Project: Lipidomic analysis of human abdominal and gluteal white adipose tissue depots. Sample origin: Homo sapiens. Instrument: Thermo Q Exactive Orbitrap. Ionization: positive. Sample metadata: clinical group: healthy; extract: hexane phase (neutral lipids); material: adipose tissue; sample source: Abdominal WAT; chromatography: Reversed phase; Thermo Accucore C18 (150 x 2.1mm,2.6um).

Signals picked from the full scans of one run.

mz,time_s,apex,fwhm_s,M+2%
263.165,1803,8.5e4,61,-
556.944,1803,7.5e4,24,-
286.908,1803,7.4e4,80,-
866.779,1806,8.4e4,45,-
336.239,1806,6.8e4,101,-
604.791,1809,1.4e5,342,-
299.222,1809,9.3e4,230,-
764.641,1809,9.1e4,90,-
923.743,1809,8.7e4,29,-
570.438,1809,8.0e4,66,-
541.452,1809,7.4e4,27,-
513.420,1811,1.2e5,408,-
627.541,1811,8.9e4,128,-
385.236,1814,1.4e5,397,-
439.873,1814,1.1e5,310,-
329.160,1814,6.5e4,16,-
536.804,1816,1.7e5,367,-
916.797,1816,1.0e5,90,-
522.386,1816,9.4e4,302,-
830.731,1816,8.6e4,64,-
261.222,1816,7.6e4,32,-
464.359,1816,7.5e4,21,-
614.568,1819,7.6e4,43,-
310.238,1819,7.2e4,69,-
493.351,1822,1.6e5,440,-
531.410,1822,7.9e4,88,-
342.869,1824,2.9e5,416,-
261.077,1824,1.8e5,378,-
858.760,1824,8.4e4,67,-
408.369,1827,2.4e5,576,-
742.763,1827,9.9e4,197,-
898.736,1827,8.8e4,51,-
885.787,1827,8.3e4,56,-
353.231,1827,6.7e4,45,-
371.327,1830,8.5e4,50,-
341.233,1832,8.0e4,98,-
801.696,1832,7.5e4,16,-
826.699,1832,6.9e4,27,-
300.218,1835,8.0e4,72,-
442.302,1838,2.2e5,427,-
